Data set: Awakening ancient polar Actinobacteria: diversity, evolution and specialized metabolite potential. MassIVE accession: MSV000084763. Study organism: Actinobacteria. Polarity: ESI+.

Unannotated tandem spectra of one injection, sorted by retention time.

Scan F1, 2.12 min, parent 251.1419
m/z | 63.001 | 64.961 | 77.054 | 89.943 | 104.071 | 106.028 | 111.108 | 114.850 | 124.123 | 125.120 | 144.154 | 147.081 | 148.078 | 151.850 | 186.094 | 203.108 | 204.104 | 204.237
relative abundance | 62 | 65 | 61 | 91 | 197 | 60 | 63 | 74 | 59 | 59 | 76 | 262 | 724 | 85 | 135 | 305 | 999 | 60

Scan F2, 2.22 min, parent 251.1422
m/z | 66.955 | 82.108 | 86.879 | 89.944 | 104.071 | 143.008 | 143.880 | 143.883 | 147.082 | 148.078 | 181.167 | 198.902 | 201.816 | 203.108 | 204.003 | 204.104 | 218.278
relative abundance | 59 | 50 | 72 | 107 | 213 | 54 | 50 | 68 | 142 | 798 | 69 | 59 | 77 | 209 | 56 | 999 | 59

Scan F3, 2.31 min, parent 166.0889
m/z | 84.960 | 102.971 | 125.987 | 139.087 | 143.997 | 162.008
relative abundance | 999 | 53 | 421 | 164 | 379 | 64

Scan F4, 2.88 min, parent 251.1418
m/z | 57.081 | 64.995 | 67.041 | 89.943 | 97.013 | 104.071 | 147.082 | 148.078 | 161.151 | 186.093 | 187.888 | 189.237 | 191.920 | 197.881 | 199.115 | 203.108 | 204.104 | 206.927
relative abundance | 58 | 73 | 65 | 99 | 76 | 157 | 116 | 722 | 59 | 93 | 56 | 68 | 63 | 56 | 55 | 256 | 999 | 64

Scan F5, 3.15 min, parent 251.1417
m/z | 55.056 | 56.021 | 82.058 | 89.943 | 99.968 | 104.065 | 104.071 | 106.057 | 107.043 | 147.082 | 148.078 | 152.922 | 166.874 | 186.094 | 201.031 | 203.109 | 204.104 | 234.293
relative abundance | 53 | 54 | 58 | 82 | 55 | 60 | 169 | 60 | 52 | 148 | 639 | 49 | 48 | 114 | 55 | 240 | 999 | 52

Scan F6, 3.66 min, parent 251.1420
m/z | 58.024 | 58.075 | 62.969 | 65.052 | 104.071 | 124.973 | 127.153 | 147.081 | 148.078 | 170.933 | 172.172 | 186.093 | 203.108 | 204.104 | 206.162 | 235.140 | 248.917
relative abundance | 59 | 74 | 56 | 69 | 209 | 69 | 68 | 205 | 724 | 70 | 67 | 140 | 183 | 999 | 65 | 88 | 61

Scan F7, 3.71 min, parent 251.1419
m/z | 58.967 | 61.985 | 65.978 | 67.975 | 76.925 | 89.942 | 104.071 | 121.120 | 125.999 | 143.874 | 148.078 | 203.108 | 204.104 | 216.103 | 242.035
relative abundance | 49 | 58 | 47 | 56 | 53 | 85 | 136 | 50 | 59 | 66 | 671 | 252 | 999 | 73 | 58

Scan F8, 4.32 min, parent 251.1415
m/z | 63.074 | 83.965 | 85.052 | 89.943 | 95.036 | 104.071 | 104.998 | 130.068 | 147.082 | 148.078 | 151.040 | 152.043 | 186.094 | 203.108 | 204.104 | 212.896 | 244.007 | 245.780
relative abundance | 68 | 73 | 76 | 125 | 76 | 165 | 66 | 96 | 226 | 859 | 95 | 91 | 150 | 160 | 999 | 71 | 77 | 69

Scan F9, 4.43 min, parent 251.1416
m/z | 74.923 | 86.070 | 89.944 | 95.919 | 104.071 | 105.026 | 111.116 | 125.077 | 125.914 | 147.082 | 148.078 | 151.039 | 160.037 | 203.108 | 204.104 | 223.032 | 230.146 | 233.025
relative abundance | 64 | 60 | 81 | 65 | 177 | 68 | 70 | 66 | 62 | 214 | 786 | 116 | 82 | 283 | 999 | 88 | 85 | 63

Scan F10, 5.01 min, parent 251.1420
m/z | 71.992 | 73.992 | 89.945 | 125.910 | 147.081 | 148.078 | 148.901 | 151.040 | 161.024 | 170.881 | 173.810 | 186.094 | 191.963 | 203.108 | 204.104 | 210.068 | 212.753 | 220.112
relative abundance | 97 | 64 | 76 | 69 | 123 | 572 | 62 | 136 | 65 | 63 | 66 | 80 | 66 | 208 | 999 | 69 | 63 | 66

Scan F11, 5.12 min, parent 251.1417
m/z | 101.058 | 104.071 | 116.013 | 125.912 | 147.081 | 148.078 | 151.040 | 171.826 | 186.089 | 198.091 | 203.108 | 204.105 | 208.176 | 216.104
relative abundance | 62 | 123 | 49 | 61 | 126 | 618 | 84 | 56 | 70 | 63 | 270 | 999 | 57 | 64

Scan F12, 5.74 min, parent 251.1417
m/z | 59.925 | 81.905 | 82.098 | 102.874 | 104.071 | 106.976 | 147.082 | 148.078 | 186.094 | 187.780 | 203.109 | 204.105
relative abundance | 52 | 50 | 49 | 42 | 200 | 47 | 178 | 659 | 102 | 49 | 246 | 999

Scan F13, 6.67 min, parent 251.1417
m/z | 81.092 | 89.947 | 104.071 | 110.874 | 121.046 | 146.061 | 146.832 | 146.888 | 147.082 | 148.078 | 174.056 | 183.878 | 186.094 | 189.008 | 203.108 | 204.105 | 205.098 | 215.090
relative abundance | 63 | 118 | 97 | 61 | 67 | 158 | 79 | 67 | 149 | 823 | 923 | 65 | 87 | 64 | 208 | 999 | 138 | 64

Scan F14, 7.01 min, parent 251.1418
m/z | 59.069 | 67.892 | 72.999 | 75.096 | 89.947 | 104.071 | 143.878 | 148.078 | 153.893 | 174.056 | 186.094 | 203.108 | 204.105 | 208.914 | 211.034 | 221.994 | 243.172 | 247.056
relative abundance | 68 | 61 | 63 | 63 | 106 | 129 | 70 | 665 | 65 | 426 | 134 | 268 | 999 | 68 | 80 | 63 | 75 | 69

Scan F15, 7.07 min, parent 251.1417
m/z | 55.082 | 76.020 | 84.029 | 89.948 | 92.861 | 104.071 | 118.158 | 147.082 | 148.078 | 165.974 | 174.056 | 186.094 | 192.854 | 203.108 | 204.104 | 216.105
relative abundance | 56 | 55 | 60 | 107 | 57 | 176 | 62 | 173 | 745 | 78 | 295 | 70 | 78 | 241 | 999 | 87

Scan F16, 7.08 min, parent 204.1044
m/z | 50.005 | 56.068 | 74.962 | 78.070 | 80.018 | 88.102 | 89.947 | 90.066 | 93.896 | 135.056 | 147.081 | 148.078 | 158.847 | 168.207 | 182.118
relative abundance | 57 | 63 | 69 | 60 | 68 | 74 | 134 | 78 | 59 | 77 | 98 | 999 | 65 | 73 | 71

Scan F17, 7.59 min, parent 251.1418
m/z | 89.947 | 92.074 | 100.017 | 103.024 | 104.071 | 119.032 | 125.907 | 131.112 | 135.848 | 143.872 | 147.082 | 148.078 | 186.094 | 199.158 | 203.109 | 204.105 | 222.124 | 244.918
relative abundance | 71 | 56 | 51 | 48 | 149 | 63 | 67 | 48 | 62 | 48 | 171 | 625 | 105 | 52 | 189 | 999 | 54 | 52

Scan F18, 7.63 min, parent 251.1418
m/z | 71.975 | 89.946 | 104.071 | 118.159 | 137.039 | 147.082 | 148.078 | 172.021 | 174.055 | 174.943 | 175.818 | 176.932 | 186.094 | 203.108 | 204.104 | 212.924 | 225.173 | 230.837
relative abundance | 57 | 99 | 214 | 63 | 64 | 190 | 660 | 63 | 85 | 58 | 54 | 58 | 84 | 246 | 999 | 59 | 55 | 57

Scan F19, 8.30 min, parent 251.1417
m/z | 79.999 | 89.948 | 102.135 | 104.071 | 133.064 | 136.095 | 137.050 | 143.866 | 147.082 | 148.078 | 149.051 | 186.094 | 187.811 | 203.108 | 204.105 | 235.092 | 239.228
relative abundance | 58 | 88 | 59 | 168 | 58 | 63 | 67 | 68 | 166 | 776 | 75 | 76 | 61 | 319 | 999 | 63 | 65

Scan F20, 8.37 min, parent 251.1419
m/z | 59.952 | 72.052 | 89.119 | 89.120 | 89.949 | 98.055 | 120.892 | 123.996 | 125.902 | 147.082 | 148.078 | 153.998 | 159.128 | 174.056 | 203.108 | 204.105 | 214.845 | 230.900
relative abundance | 62 | 62 | 60 | 63 | 130 | 59 | 67 | 70 | 85 | 176 | 683 | 61 | 70 | 70 | 209 | 999 | 70 | 61

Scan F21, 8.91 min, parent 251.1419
m/z | 62.001 | 75.905 | 104.071 | 125.915 | 147.082 | 148.078 | 159.185 | 180.975 | 203.108 | 204.104 | 228.746 | 235.269 | 244.034
relative abundance | 54 | 58 | 178 | 78 | 204 | 640 | 79 | 55 | 206 | 999 | 63 | 63 | 70

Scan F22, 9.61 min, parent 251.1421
m/z | 57.893 | 86.895 | 89.947 | 100.909 | 101.866 | 104.071 | 111.976 | 142.843 | 143.875 | 147.082 | 148.078 | 158.052 | 193.188 | 203.108 | 204.105 | 230.975 | 239.954 | 240.761
relative abundance | 66 | 80 | 138 | 67 | 66 | 156 | 57 | 70 | 72 | 156 | 714 | 61 | 57 | 170 | 999 | 57 | 79 | 72

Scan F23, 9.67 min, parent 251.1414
m/z | 65.906 | 83.960 | 89.947 | 104.067 | 104.071 | 110.907 | 112.144 | 125.912 | 136.078 | 147.082 | 148.078 | 172.993 | 186.094 | 189.863 | 203.108 | 204.104 | 218.185 | 246.910
relative abundance | 64 | 73 | 94 | 70 | 140 | 66 | 67 | 90 | 65 | 165 | 664 | 67 | 86 | 68 | 304 | 999 | 69 | 67

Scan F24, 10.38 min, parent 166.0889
m/z | 84.960 | 102.971 | 125.987 | 143.997 | 162.008
relative abundance | 999 | 49 | 390 | 340 | 49

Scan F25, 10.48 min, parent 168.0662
m/z | 84.960 | 102.971 | 125.987 | 143.997 | 162.009 | 168.066
relative abundance | 999 | 51 | 451 | 376 | 57 | 160

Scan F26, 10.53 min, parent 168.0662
m/z | 84.960 | 102.971 | 125.987 | 143.997 | 162.008 | 168.066
relative abundance | 999 | 56 | 441 | 389 | 46 | 142

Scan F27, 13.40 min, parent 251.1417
m/z | 67.886 | 71.037 | 76.091 | 89.946 | 104.071 | 107.035 | 109.127 | 111.894 | 148.078 | 161.894 | 186.094 | 193.152 | 196.139 | 203.108 | 204.105
relative abundance | 63 | 73 | 67 | 114 | 135 | 72 | 67 | 69 | 645 | 70 | 89 | 68 | 71 | 221 | 999

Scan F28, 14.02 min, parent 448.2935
m/z | 121.086 | 136.062 | 140.823 | 174.788 | 193.221 | 225.239 | 256.852 | 257.211 | 257.262 | 257.302 | 277.217 | 284.067 | 295.229 | 388.324 | 389.698 | 389.723 | 407.338
relative abundance | 51 | 999 | 55 | 55 | 64 | 62 | 50 | 57 | 102 | 85 | 296 | 218 | 234 | 53 | 130 | 70 | 62

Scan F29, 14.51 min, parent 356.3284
m/z | 115.010 | 125.898 | 160.130 | 190.895 | 199.971 | 240.233 | 241.236 | 242.092 | 249.972 | 250.745 | 257.260 | 257.320 | 274.345 | 284.067 | 284.815 | 322.008 | 327.898 | 341.109
relative abundance | 47 | 51 | 44 | 47 | 44 | 999 | 124 | 56 | 57 | 50 | 84 | 60 | 61 | 168 | 48 | 45 | 45 | 48

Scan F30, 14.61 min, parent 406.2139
m/z | 154.095 | 168.146 | 174.129 | 213.138 | 252.317 | 257.296 | 275.140 | 276.143 | 284.066 | 290.119 | 291.123 | 307.145 | 335.178 | 364.959 | 389.692 | 389.720 | 389.761 | 389.784
relative abundance | 66 | 77 | 156 | 71 | 73 | 75 | 999 | 100 | 243 | 203 | 68 | 330 | 71 | 70 | 76 | 97 | 130 | 103

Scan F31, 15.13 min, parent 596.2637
m/z | 257.235 | 284.067 | 389.746 | 523.234 | 524.238 | 536.243 | 537.250 | 538.253 | 551.265 | 552.269 | 581.240 | 582.244
relative abundance | 40 | 120 | 49 | 663 | 233 | 197 | 999 | 368 | 266 | 77 | 172 | 56

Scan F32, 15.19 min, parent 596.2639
m/z | 257.316 | 268.931 | 284.067 | 320.842 | 373.419 | 389.723 | 389.750 | 420.240 | 433.319 | 523.235 | 524.237 | 536.242 | 537.250 | 538.253 | 551.265 | 578.254 | 581.239 | 586.861
relative abundance | 72 | 53 | 197 | 51 | 87 | 82 | 134 | 54 | 53 | 615 | 207 | 176 | 999 | 313 | 197 | 78 | 113 | 57

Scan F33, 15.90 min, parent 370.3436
m/z | 134.106 | 169.803 | 172.958 | 183.204 | 209.883 | 233.176 | 254.249 | 259.123 | 277.745 | 284.067 | 284.935 | 314.047 | 329.194 | 351.186
relative abundance | 60 | 65 | 59 | 72 | 59 | 71 | 225 | 108 | 65 | 213 | 72 | 60 | 999 | 123

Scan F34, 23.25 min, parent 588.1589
m/z | 156.851 | 166.995 | 176.941 | 232.796 | 249.260 | 284.067 | 315.813 | 329.651 | 337.764 | 389.780 | 418.666 | 440.160 | 467.084 | 478.081 | 490.250 | 535.609 | 555.477
relative abundance | 54 | 47 | 57 | 59 | 55 | 191 | 65 | 96 | 53 | 148 | 87 | 57 | 999 | 70 | 64 | 55 | 65

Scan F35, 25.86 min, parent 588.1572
m/z | 284.067 | 389.721 | 418.653 | 448.678 | 467.085
relative abundance | 143 | 96 | 54 | 47 | 999

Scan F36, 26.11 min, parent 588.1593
m/z | 185.114 | 276.026 | 284.067 | 302.820 | 389.737 | 389.771 | 449.695 | 467.085 | 468.901 | 494.990 | 542.684 | 548.567
relative abundance | 40 | 42 | 145 | 44 | 60 | 45 | 46 | 999 | 57 | 42 | 45 | 45

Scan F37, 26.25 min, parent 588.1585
m/z | 284.066 | 389.703 | 448.691 | 467.085 | 475.024
relative abundance | 120 | 75 | 42 | 999 | 42

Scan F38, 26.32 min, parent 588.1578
m/z | 257.203 | 283.270 | 284.067 | 307.855 | 329.681 | 335.172 | 389.684 | 389.710 | 448.731 | 467.085 | 468.727 | 584.531
relative abundance | 41 | 40 | 138 | 42 | 49 | 42 | 67 | 43 | 68 | 999 | 54 | 54

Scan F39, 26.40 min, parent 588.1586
m/z | 284.067 | 329.697 | 373.434 | 389.706 | 391.056 | 418.657 | 427.738 | 448.752 | 467.085 | 468.087 | 537.749 | 540.201
relative abundance | 160 | 44 | 57 | 85 | 41 | 47 | 41 | 69 | 999 | 49 | 51 | 43

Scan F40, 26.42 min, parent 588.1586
m/z | 160.150 | 235.179 | 284.067 | 301.156 | 335.180 | 373.459 | 389.694 | 389.744 | 418.687 | 467.085 | 468.087 | 472.657 | 537.781
relative abundance | 44 | 51 | 140 | 42 | 55 | 61 | 75 | 55 | 46 | 999 | 145 | 62 | 44

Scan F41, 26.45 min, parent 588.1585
m/z | 170.034 | 198.920 | 212.142 | 249.991 | 284.067 | 319.889 | 389.723 | 418.673 | 448.729 | 467.085 | 468.087 | 468.523 | 547.932 | 575.801 | 581.052 | 585.898
relative abundance | 45 | 42 | 44 | 41 | 148 | 45 | 109 | 46 | 56 | 999 | 48 | 59 | 48 | 43 | 42 | 53

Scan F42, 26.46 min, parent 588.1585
m/z | 249.969 | 284.067 | 373.413 | 389.681 | 389.713 | 467.084 | 468.087 | 517.438
relative abundance | 44 | 140 | 56 | 47 | 76 | 999 | 140 | 44

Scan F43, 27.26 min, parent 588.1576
m/z | 175.154 | 232.000 | 284.067 | 335.185 | 384.116 | 389.734 | 467.084 | 472.652 | 491.472 | 537.772
relative abundance | 40 | 44 | 135 | 44 | 40 | 97 | 999 | 61 | 42 | 53

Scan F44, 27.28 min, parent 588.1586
m/z | 172.869 | 207.756 | 221.179 | 284.067 | 329.704 | 373.452 | 389.735 | 389.772 | 467.085 | 468.190 | 551.041 | 564.434
relative abundance | 46 | 48 | 40 | 112 | 51 | 50 | 86 | 60 | 999 | 70 | 52 | 40

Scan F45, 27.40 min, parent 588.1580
m/z | 257.319 | 284.067 | 389.730 | 389.761 | 448.750 | 467.085 | 468.088 | 472.665
relative abundance | 49 | 139 | 42 | 64 | 66 | 999 | 50 | 53

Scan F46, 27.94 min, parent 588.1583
m/z | 207.756 | 284.067 | 389.728 | 389.784 | 418.691 | 467.085
relative abundance | 53 | 132 | 71 | 43 | 51 | 999

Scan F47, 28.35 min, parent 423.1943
m/z | 107.143 | 132.017 | 133.065 | 136.899 | 158.851 | 225.036 | 271.760 | 279.175 | 280.179 | 284.067 | 301.158 | 329.670 | 356.376 | 389.727 | 418.672
relative abundance | 41 | 47 | 532 | 41 | 41 | 41 | 44 | 999 | 116 | 159 | 162 | 58 | 42 | 103 | 64

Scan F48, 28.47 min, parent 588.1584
m/z | 257.294 | 284.067 | 284.265 | 312.981 | 329.653 | 389.738 | 418.692 | 448.697 | 467.085 | 472.665 | 482.992 | 485.260 | 537.789
relative abundance | 57 | 161 | 43 | 44 | 61 | 108 | 66 | 63 | 999 | 44 | 41 | 41 | 46

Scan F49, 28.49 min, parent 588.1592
m/z | 250.010 | 284.067 | 389.698 | 389.724 | 467.085 | 468.787 | 472.673 | 586.398
relative abundance | 45 | 145 | 50 | 65 | 999 | 67 | 53 | 41

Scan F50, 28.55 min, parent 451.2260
m/z | 284.067 | 303.137 | 304.140
relative abundance | 48 | 999 | 103

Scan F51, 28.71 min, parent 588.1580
m/z | 165.973 | 224.923 | 257.241 | 283.813 | 284.068 | 337.287 | 373.435 | 389.760 | 395.089 | 421.017 | 426.844 | 462.454 | 467.085 | 468.915 | 493.115 | 567.589
relative abundance | 50 | 49 | 52 | 42 | 147 | 47 | 54 | 97 | 45 | 41 | 50 | 42 | 999 | 52 | 42 | 61

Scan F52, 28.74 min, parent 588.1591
m/z | 257.309 | 260.149 | 283.870 | 284.067 | 389.763 | 389.784 | 428.922 | 467.085 | 561.485
relative abundance | 41 | 40 | 41 | 135 | 54 | 78 | 46 | 999 | 45

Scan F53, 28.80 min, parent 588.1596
m/z | 284.067 | 389.766 | 467.084 | 583.983
relative abundance | 120 | 100 | 999 | 42

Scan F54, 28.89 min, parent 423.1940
m/z | 279.175 | 280.179 | 284.068 | 301.157 | 302.161 | 319.167 | 335.176 | 342.186 | 389.741
relative abundance | 424 | 45 | 76 | 999 | 128 | 96 | 46 | 45 | 98

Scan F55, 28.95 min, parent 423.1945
m/z | 114.982 | 147.182 | 154.068 | 190.138 | 202.250 | 207.756 | 221.206 | 226.005 | 249.987 | 249.994 | 257.306 | 279.175 | 280.180 | 284.067 | 301.157 | 302.160 | 389.729 | 389.755
relative abundance | 56 | 55 | 59 | 52 | 62 | 78 | 55 | 79 | 54 | 52 | 53 | 440 | 79 | 245 | 999 | 188 | 72 | 114

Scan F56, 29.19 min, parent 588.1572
m/z | 284.067 | 389.698 | 467.085 | 468.090 | 472.719 | 537.845
relative abundance | 148 | 77 | 999 | 116 | 45 | 51

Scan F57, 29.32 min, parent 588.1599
m/z | 207.760 | 284.067 | 335.181 | 337.061 | 357.820 | 373.452 | 389.766 | 389.846 | 418.682 | 422.234 | 467.084 | 468.087 | 479.017 | 480.312 | 523.691 | 537.775 | 547.398 | 579.208
relative abundance | 55 | 151 | 61 | 42 | 52 | 72 | 121 | 48 | 64 | 46 | 999 | 52 | 57 | 45 | 42 | 85 | 54 | 49

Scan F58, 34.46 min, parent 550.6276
m/z | 145.970 | 145.974 | 284.065 | 293.173 | 296.706 | 298.346 | 299.350 | 313.771 | 332.230 | 389.710 | 389.725 | 389.746 | 439.713 | 448.664 | 449.486 | 472.654 | 527.969 | 547.904
relative abundance | 45 | 41 | 186 | 49 | 46 | 999 | 112 | 53 | 56 | 82 | 114 | 54 | 45 | 65 | 46 | 101 | 48 | 62

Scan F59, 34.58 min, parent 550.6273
m/z | 154.969 | 164.014 | 188.801 | 207.760 | 226.752 | 246.820 | 284.065 | 298.346 | 299.349 | 389.664 | 389.707 | 389.727 | 418.694 | 429.132 | 431.026 | 452.394 | 472.663 | 542.628
relative abundance | 45 | 46 | 46 | 82 | 48 | 45 | 167 | 999 | 138 | 64 | 86 | 88 | 65 | 46 | 46 | 47 | 79 | 44

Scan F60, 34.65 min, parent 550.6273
m/z | 284.066 | 298.346 | 299.349 | 333.959 | 358.072 | 373.265 | 389.702 | 389.712 | 389.742 | 407.294 | 433.372 | 440.004 | 486.498 | 489.030 | 535.727
relative abundance | 194 | 999 | 140 | 42 | 41 | 49 | 73 | 71 | 69 | 51 | 44 | 41 | 43 | 50 | 44

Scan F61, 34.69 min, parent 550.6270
m/z | 161.818 | 196.831 | 284.065 | 298.346 | 299.349 | 349.149 | 365.012 | 389.725 | 389.796 | 401.346 | 418.716 | 425.086 | 446.265 | 472.692 | 483.877 | 486.569 | 514.089 | 541.951
relative abundance | 42 | 44 | 154 | 999 | 189 | 42 | 50 | 94 | 48 | 45 | 60 | 46 | 49 | 63 | 57 | 43 | 48 | 51

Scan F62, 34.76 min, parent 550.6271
m/z | 152.099 | 207.755 | 228.738 | 250.005 | 284.066 | 296.167 | 298.346 | 299.350 | 358.739 | 389.668 | 389.697 | 389.720 | 404.961 | 409.412 | 418.691 | 472.662 | 537.782 | 547.624
relative abundance | 44 | 68 | 51 | 52 | 146 | 43 | 999 | 167 | 43 | 94 | 102 | 65 | 44 | 47 | 60 | 62 | 51 | 43

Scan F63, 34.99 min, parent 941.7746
m/z | 284.066 | 339.250 | 389.734 | 389.760 | 448.652 | 472.699 | 646.057 | 657.506 | 658.508 | 659.521 | 660.525
relative abundance | 119 | 214 | 89 | 41 | 43 | 47 | 67 | 263 | 90 | 999 | 359

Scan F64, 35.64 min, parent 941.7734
m/z | 284.067 | 339.251 | 340.255 | 389.732 | 646.164 | 657.506 | 658.513 | 659.523 | 660.527
relative abundance | 101 | 170 | 52 | 40 | 61 | 264 | 75 | 999 | 377

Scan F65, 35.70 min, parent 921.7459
m/z | 254.011 | 284.067 | 319.225 | 344.815 | 389.743 | 418.673 | 448.721 | 627.416 | 639.497 | 640.500 | 641.512 | 642.516 | 646.162 | 690.576 | 787.882 | 789.017 | 812.585 | 904.695
relative abundance | 59 | 215 | 249 | 58 | 108 | 76 | 76 | 64 | 999 | 482 | 594 | 157 | 156 | 59 | 63 | 83 | 62 | 63

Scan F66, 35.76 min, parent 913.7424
m/z | 284.067 | 321.238 | 329.666 | 389.735 | 418.673 | 448.714 | 615.497 | 616.499 | 629.475 | 630.474 | 633.509 | 646.144 | 655.492 | 656.497 | 657.507 | 658.512 | 809.795 | 869.830
relative abundance | 178 | 73 | 73 | 116 | 73 | 78 | 999 | 278 | 65 | 68 | 72 | 130 | 178 | 90 | 543 | 217 | 72 | 64

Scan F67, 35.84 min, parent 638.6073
m/z | 207.805 | 283.264 | 284.067 | 284.268 | 311.295 | 312.298 | 342.669 | 389.703 | 418.693 | 448.723 | 472.660 | 537.782 | 577.739
relative abundance | 67 | 738 | 133 | 88 | 999 | 145 | 41 | 66 | 51 | 59 | 54 | 56 | 47

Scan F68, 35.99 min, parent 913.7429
m/z | 250.019 | 284.067 | 389.671 | 389.685 | 389.736 | 393.108 | 448.696 | 472.696 | 615.497 | 616.499 | 629.477 | 633.503 | 646.115 | 655.490 | 656.493 | 657.507 | 658.511 | 840.402
relative abundance | 75 | 181 | 78 | 85 | 77 | 63 | 77 | 72 | 999 | 358 | 101 | 105 | 131 | 164 | 66 | 754 | 214 | 64

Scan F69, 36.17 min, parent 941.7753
m/z | 284.066 | 339.251 | 340.258 | 389.738 | 646.076 | 657.506 | 658.511 | 659.523 | 660.527
relative abundance | 90 | 223 | 44 | 81 | 58 | 233 | 143 | 999 | 372

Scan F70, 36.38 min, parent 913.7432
m/z | 249.983 | 284.067 | 321.240 | 389.743 | 389.760 | 615.497 | 616.500 | 629.473 | 630.479 | 633.508 | 646.001 | 655.493 | 656.495 | 657.508 | 658.511 | 789.661 | 809.832 | 840.466
relative abundance | 59 | 173 | 93 | 86 | 81 | 999 | 342 | 74 | 69 | 108 | 84 | 117 | 99 | 674 | 192 | 59 | 87 | 74

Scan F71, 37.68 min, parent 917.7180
m/z | 284.067 | 317.210 | 319.225 | 389.745 | 418.683 | 448.707 | 472.655 | 545.461 | 584.200 | 621.489 | 623.500 | 635.466 | 636.468 | 637.481 | 638.485 | 639.497 | 640.500 | 646.135
relative abundance | 136 | 122 | 94 | 123 | 65 | 55 | 61 | 55 | 58 | 56 | 90 | 128 | 67 | 999 | 418 | 406 | 126 | 90

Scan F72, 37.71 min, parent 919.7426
m/z | 249.995 | 284.067 | 306.190 | 317.209 | 319.226 | 389.709 | 448.705 | 623.499 | 635.461 | 636.467 | 637.481 | 638.485 | 639.496 | 640.502 | 646.135 | 661.531 | 809.842 | 840.251
relative abundance | 56 | 177 | 60 | 120 | 85 | 106 | 79 | 60 | 77 | 58 | 999 | 402 | 417 | 181 | 107 | 59 | 67 | 55

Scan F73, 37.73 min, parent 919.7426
m/z | 250.005 | 283.843 | 284.067 | 319.226 | 329.663 | 389.717 | 418.685 | 448.708 | 517.739 | 623.500 | 637.482 | 638.485 | 639.497 | 640.500 | 646.138 | 809.853 | 810.189 | 840.455
relative abundance | 58 | 57 | 192 | 176 | 92 | 131 | 62 | 94 | 59 | 62 | 537 | 318 | 999 | 390 | 101 | 103 | 72 | 68

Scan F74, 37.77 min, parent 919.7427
m/z | 284.067 | 317.210 | 319.227 | 389.718 | 418.658 | 448.711 | 537.752 | 604.460 | 636.470 | 637.481 | 638.484 | 639.497 | 640.499 | 645.867 | 646.150 | 718.114 | 809.843 | 830.925
relative abundance | 208 | 104 | 106 | 123 | 59 | 78 | 56 | 60 | 62 | 999 | 468 | 345 | 96 | 56 | 139 | 60 | 87 | 83
